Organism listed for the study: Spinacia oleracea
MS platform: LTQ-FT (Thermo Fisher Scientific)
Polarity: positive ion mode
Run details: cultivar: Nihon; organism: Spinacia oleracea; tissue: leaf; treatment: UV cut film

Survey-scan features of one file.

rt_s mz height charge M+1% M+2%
2090 394.911 8.4e3 - - -
2092 691.092 1.1e4 - - -
2092 1105.720 9.0e3 - - -
2096 552.862 1.1e4 - - -
2096 789.792 1.1e4 - - -
2097 1237.692 3.0e4 3 236 -
2097 308.001 1.6e4 - - -
2097 394.885 9.7e3 - - -
2097 1105.645 8.6e3 - - -
2099 789.780 1.2e4 - - -
2101 789.756 1.2e4 - - -
2103 541.282 2.9e4 - - -
2103 350.117 2.5e4 1 20 -
2103 236.184 2.3e4 - - -
2104 552.830 1.0e4 - - -
2104 304.640 9.1e3 - - -
2108 552.863 1.4e4 - - -
2108 394.903 1.1e4 - - -
2110 614.289 1.8e4 - - -
2110 425.284 8.9e3 - - -
2112 308.001 1.6e4 - - -
2112 552.868 1.0e4 - - -
2113 350.117 2.9e4 - - -
2113 691.067 1.6e4 - - -
2115 551.854 1.2e4 - - -
2117 460.709 1.0e4 - - -
2117 425.268 9.2e3 - - -
2117 1105.677 9.0e3 - - -
2117 921.404 8.9e3 - - -
2118 552.855 1.2e4 - - -
2118 592.334 9.9e3 1 44 -
2120 236.184 2.3e4 - - -
2122 614.266 1.7e4 - - -
2122 789.767 1.5e4 - - -
2122 1105.657 1.1e4 - - -
2122 502.584 1.1e4 - - -
2122 460.704 1.0e4 - - -
2124 309.998 1.5e4 - - -
2124 551.854 1.1e4 - - -
2124 394.899 1.1e4 - - -
2124 502.598 9.7e3 - - -
2124 460.716 9.5e3 - - -
2124 378.030 7.9e3 - - -
2127 490.294 2.3e4 1 28 -
2129 617.421 1.4e4 - - -
2129 381.036 1.2e4 - - -
2131 394.903 8.7e3 - - -
2134 691.051 1.9e4 - - -
2134 651.360 1.3e4 - - -
2134 921.389 1.1e4 - - -
2134 502.589 9.8e3 - - -
2136 552.832 1.4e4 - - -
2136 789.748 1.2e4 - - -
2136 425.257 1.0e4 - - -
2136 394.882 9.5e3 - - -
2136 460.695 9.3e3 - - -
2136 502.574 9.2e3 - - -
2136 921.365 8.6e3 - - -
2138 691.039 2.1e4 - - -
2139 381.036 1.1e4 - - -
2143 309.998 1.6e4 - - -
2145 350.117 3.0e4 - - -
2145 552.837 1.3e4 - - -
2146 236.184 2.6e4 - - -
2146 552.845 1.5e4 - - -
2148 394.888 1.1e4 - - -
2148 502.576 9.8e3 - - -
2148 1183.582 8.2e3 - - -
2148 368.560 8.0e3 - - -
2150 541.282 3.0e4 - - -
2152 691.075 1.5e4 - - -
2152 691.091 1.2e4 - - -
2152 502.607 9.4e3 - - -
2152 789.800 8.8e3 - - -
2153 439.358 1.6e4 - - -
2153 614.295 1.4e4 - - -
2153 914.512 1.4e4 1 53 -
2153 691.063 1.3e4 - - -
2153 552.867 1.3e4 - - -
2153 460.725 9.9e3 - - -
2153 789.788 9.4e3 - - -
2153 460.715 7.8e3 - - -
2155 897.487 2.0e4 1 41 -
2155 691.081 1.2e4 - - -
2155 394.907 8.3e3 - - -
2157 502.599 8.1e3 - - -
2159 552.821 2.0e4 - - -
2159 309.998 1.5e4 - - -
2159 460.685 1.4e4 - - -
2159 502.564 1.4e4 - - -
2159 812.422 1.1e4 - - -
2159 368.550 9.3e3 - - -
2159 345.516 8.1e3 - - -
2161 614.259 1.4e4 - - -
2163 691.025 2.1e4 - - -
2163 789.740 1.7e4 - - -
2163 1105.795 1.2e4 - - -
2163 1104.065 8.0e3 - - -
2163 1455.660 7.9e3 3 137 -
2165 308.001 1.8e4 - - -
2165 541.617 1.2e4 - - -
2165 1461.431 9.2e3 3 197 -
2167 541.282 3.1e4 - - -
2167 691.011 1.9e4 - - -
2167 614.234 1.7e4 - - -
2167 502.556 1.2e4 - - -
2167 425.242 1.1e4 - - -
2169 617.421 1.8e4 - - -
2171 614.269 2.7e4 - - -
2171 691.050 2.6e4 - - -
2171 789.765 2.0e4 - - -
2171 921.389 1.5e4 - - -
2171 552.843 1.3e4 - - -
2171 381.036 1.0e4 - - -
2174 614.252 2.0e4 - - -
2174 502.573 1.3e4 - - -
2174 460.693 1.2e4 - - -
2176 225.796 2.4e4 3 33 -
2176 394.892 1.9e4 - - -
2176 368.567 1.2e4 - - -
2176 345.531 9.1e3 - - -
2176 376.033 8.1e3 - - -
2178 1335.738 2.8e4 1 83 36
2178 699.358 2.6e4 1 38 -
2178 691.077 2.2e4 - - -
2178 338.693 1.7e4 2 26 -
2178 1485.771 1.7e4 1 90 -
2178 715.332 1.6e4 1 34 -
2178 309.998 1.5e4 - - -
2178 704.335 1.5e4 2 64 -
2178 460.723 1.4e4 - - -
2178 747.429 1.2e4 - - -
2178 696.349 1.1e4 - - -
2178 1026.488 1.0e4 - - -
2178 766.404 1.0e4 - - -
2178 736.413 1.0e4 1 74 -
2178 612.210 9.8e3 - - -
2178 347.200 8.1e3 - - -
2180 1148.603 2.2e4 2 110 -
2180 789.792 2.2e4 - - -
2180 1132.743 2.0e4 1 80 38
2180 552.854 1.9e4 - - -
2180 502.599 1.5e4 - - -
2180 610.213 1.1e4 - - -
2180 382.030 8.8e3 - - -
2182 378.030 8.8e3 - - -
2184 614.277 1.8e4 - - -
2184 827.428 1.2e4 - - -
2184 460.711 1.1e4 - - -
2186 1238.360 1.2e4 - - -
2186 1238.026 1.1e4 1 86 -
2186 394.896 1.1e4 - - -
2186 425.273 1.1e4 - - -
2186 925.017 8.2e3 - - -
2188 1238.700 9.5e3 - - -
2190 826.424 2.5e4 - - -
2190 236.184 2.3e4 - - -
2190 840.403 1.9e4 - - -
2190 266.233 1.5e4 - - -
2190 1105.676 1.2e4 - - -
2190 381.036 1.1e4 - - -
2192 249.206 2.4e4 - - -
2194 614.257 1.7e4 - - -
2194 1382.020 1.1e4 - - -
2194 502.571 1.0e4 - - -
2196 766.206 8.9e3 - - -
2196 378.030 8.7e3 - - -
2198 762.213 2.7e4 1 39 103
2198 691.032 1.9e4 - - -
2198 387.181 1.6e4 - - -
2198 789.747 1.5e4 - - -
2198 404.207 1.2e4 - - -
2200 552.809 1.4e4 - - -
2200 1105.591 1.0e4 - - -
2200 460.676 7.9e3 - - -
2203 551.353 1.7e4 2 62 -
2205 350.117 2.4e4 - - -
2205 691.068 1.6e4 - - -
2205 460.717 8.8e3 - - -
2207 552.816 8.1e3 - - -
2212 1095.567 1.4e4 - - -
2216 1148.603 2.5e4 2 138 -
2216 225.796 2.4e4 - - -
2216 1163.660 1.9e4 - - -
2216 347.200 1.2e4 - - -
2216 126.542 9.4e3 - - -
2216 497.311 8.1e3 - - -
2218 253.081 3.1e4 1 20 -
2218 1103.706 2.7e4 - - -
2218 425.265 2.4e4 - - -
2218 460.704 2.1e4 - - -
2218 309.998 1.8e4 - - -
2218 1026.487 1.3e4 - - -
2218 253.080 1.2e4 - - -
2218 345.530 9.6e3 - - -
2220 502.578 2.5e4 - - -
2220 691.064 2.4e4 - - -
2220 253.089 2.2e4 - - -
2220 614.277 2.0e4 - - -
2220 789.786 1.9e4 - - -
2220 338.693 1.9e4 - - -
2220 715.332 1.8e4 1 47 -
2220 394.882 1.8e4 - - -
2220 839.430 1.7e4 - - -
2220 460.692 1.7e4 - - -
2220 789.745 1.7e4 - - -
2220 747.429 1.5e4 - - -
2220 921.412 1.4e4 - - -
2220 1052.410 1.2e4 - - -
2220 1054.408 1.2e4 - - -
2220 394.900 1.1e4 - - -
2220 502.598 1.1e4 - - -
2220 761.445 1.0e4 - - -
2220 368.575 1.0e4 - - -
2220 696.348 9.1e3 - - -
2222 1105.657 2.7e4 - - -
2222 502.585 2.6e4 - - -
2222 921.389 2.6e4 - - -
2222 394.891 2.4e4 - - -
2222 126.544 1.6e4 - - -
2222 425.270 1.6e4 - - -
2222 394.896 1.5e4 - - -
2222 460.709 1.5e4 - - -
2222 704.335 1.3e4 - - -
2222 963.047 1.2e4 - - -
2222 677.398 1.1e4 - - -
2222 541.615 1.1e4 - - -
2222 368.568 1.1e4 - - -
2222 1097.702 9.3e3 - - -
2222 766.069 8.7e3 3 138 -
2222 377.037 7.9e3 - - -
2223 425.260 2.5e4 - - -
2223 394.886 2.5e4 - - -
2223 861.362 2.1e4 1 75 -
2223 368.561 1.7e4 - - -
2223 552.826 1.6e4 - - -
2223 368.565 1.5e4 - - -
2223 607.266 1.4e4 - - -
2223 425.256 1.3e4 - - -
2223 345.526 1.3e4 - - -
2223 368.555 1.2e4 - - -
2225 253.089 2.0e4 - - -
2225 502.592 1.3e4 - - -
2225 812.419 1.1e4 - - -
2228 691.073 2.7e4 - - -
2228 789.796 2.1e4 - - -
2228 552.861 2.0e4 - - -
2228 309.998 1.6e4 - - -
2228 502.601 1.5e4 - - -
2228 308.001 1.5e4 - - -
2228 460.719 1.4e4 - - -
2228 425.278 1.3e4 - - -
2230 921.347 1.0e4 - - -
2230 614.231 9.7e3 - - -
2232 963.298 1.3e4 2 71 -
2232 963.546 1.1e4 - - -
2232 381.036 1.1e4 - - -
2233 236.184 2.2e4 - - -
2235 810.388 1.6e4 - - -
2235 551.854 1.4e4 - - -
2237 691.054 1.3e4 - - -
2237 541.617 1.1e4 - - -
2237 189.017 8.1e3 - - -
2238 1141.661 9.7e3 - - -
2238 460.714 8.7e3 - - -
2242 552.838 1.4e4 - - -
2242 962.795 1.0e4 - - -
2245 921.391 1.2e4 - - -
2247 1095.567 2.8e4 1 65 25
2247 990.603 2.6e4 1 56 -
2247 469.280 2.2e4 - - -
2247 836.403 1.5e4 1 46 -
2247 552.816 1.4e4 - - -
2247 789.725 1.3e4 - - -
2247 546.328 1.3e4 - - -
2247 525.247 9.1e3 - - -
2249 1053.561 1.8e4 2 121 -
2249 1382.055 1.2e4 - - -
2249 509.273 1.0e4 - - -
2251 691.053 2.0e4 - - -
2251 308.001 1.6e4 - - -
2253 614.267 2.0e4 - - -
2253 1105.653 1.1e4 - - -
2254 614.250 9.0e3 - - -
2256 182.160 1.7e4 - - -
2256 425.264 1.1e4 - - -
2256 502.582 1.0e4 - - -
2257 615.405 2.8e4 1 36 -
2257 614.285 8.6e3 - - -
2257 691.070 8.4e3 - - -
2257 378.030 8.4e3 - - -
2257 552.858 7.8e3 - - -
2259 236.184 2.2e4 - - -
2259 426.262 9.7e3 - - -
2259 394.895 9.4e3 - - -
2259 460.712 7.9e3 - - -
2260 309.998 1.3e4 1 29 -
2260 394.902 8.0e3 - - -
2266 691.043 1.6e4 - - -
2267 541.282 3.0e4 - - -
2269 1105.655 1.1e4 - - -
2271 807.382 2.3e4 1 45 -
2273 381.036 1.1e4 - - -
2273 921.413 8.0e3 - - -
2273 824.409 7.9e3 - - -
2275 425.284 9.7e3 - - -
2276 350.117 2.6e4 - - -
2276 691.081 1.9e4 - - -
2276 614.296 1.7e4 - - -
2276 552.867 1.5e4 - - -
2276 789.803 1.4e4 - - -
2276 394.909 1.1e4 - - -
2276 921.432 1.1e4 - - -
2276 502.608 1.1e4 - - -
2276 460.725 9.9e3 - - -
2276 425.287 8.7e3 - - -
2278 551.854 1.2e4 - - -
2280 238.138 1.5e4 - - -
2281 469.354 2.5e4 - - -
2281 476.269 2.3e4 1 23 -
2281 1235.860 1.2e4 1 77 -
2283 951.550 2.4e4 1 57 -
2283 394.903 1.1e4 - - -
2283 158.762 8.9e3 - - -
2284 552.859 1.7e4 - - -
2284 308.001 1.7e4 - - -
2284 789.792 1.6e4 - - -
2284 460.719 1.3e4 - - -
2284 502.600 1.3e4 - - -
2284 425.280 1.2e4 - - -
2286 1382.076 1.3e4 - - -
2286 541.615 9.2e3 - - -
2288 614.269 1.7e4 - - -
2288 691.046 1.5e4 - - -
2288 394.884 9.3e3 - - -
2288 691.035 8.1e3 - - -
2289 1105.675 1.2e4 - - -
2291 614.278 2.0e4 - - -
2291 691.058 2.0e4 - - -
2291 308.001 1.8e4 - - -
2291 552.850 1.7e4 - - -
2291 789.780 1.6e4 - - -
2291 394.897 1.4e4 - - -
2291 502.594 1.3e4 - - -
2291 425.274 1.2e4 - - -
2291 460.714 1.2e4 - - -
2291 921.404 1.2e4 - - -
2291 1432.122 1.2e4 - - -
2291 1085.839 8.0e3 - - -
2291 368.574 8.0e3 - - -
2291 470.358 7.9e3 - - -
2291 1073.338 7.8e3 - - -
2293 541.282 2.7e4 - - -
2293 1086.087 8.8e3 - - -
2295 1073.842 2.4e4 2 77 -
2295 1073.591 2.2e4 2 95 -
2295 691.069 1.6e4 - - -
2295 614.287 1.5e4 - - -
2295 1431.119 1.1e4 3 131 -
2295 378.030 8.2e3 - - -
2302 350.117 2.6e4 1 24 -
2302 236.184 2.5e4 - - -
2302 551.854 8.9e3 - - -
2305 614.232 1.0e4 - - -
2305 552.810 9.3e3 - - -
2307 696.418 2.3e4 1 27 -
2307 614.251 1.3e4 - - -
2307 691.031 1.3e4 - - -
2307 789.743 1.1e4 - - -
2307 608.286 1.1e4 - - -
2307 394.879 9.8e3 - - -
2307 425.254 9.8e3 - - -
2307 502.572 9.0e3 - - -
2307 382.030 7.9e3 - - -
2309 552.828 1.2e4 - - -
2309 1382.025 8.8e3 - - -
2309 460.691 8.4e3 - - -
2309 304.640 8.3e3 2 22 -
2311 614.243 1.1e4 - - -
2311 552.818 8.5e3 - - -
2311 921.347 7.8e3 - - -
2312 502.578 9.6e3 - - -
2312 253.086 8.6e3 - - -
2314 614.258 1.5e4 - - -
2314 789.758 1.3e4 - - -
2314 381.036 1.1e4 - - -
2314 1105.649 1.0e4 - - -
2314 921.380 1.0e4 - - -
2316 691.042 1.7e4 - - -
2316 460.703 1.0e4 - - -
2318 614.269 1.6e4 - - -
2318 552.842 1.3e4 - - -
2318 394.891 1.2e4 - - -
2318 502.585 1.1e4 - - -
2318 425.263 1.0e4 - - -
2319 309.998 1.7e4 - - -
2319 394.895 1.1e4 - - -
2325 308.001 1.5e4 - - -
2330 236.184 2.3e4 - - -
2333 614.253 1.7e4 - - -
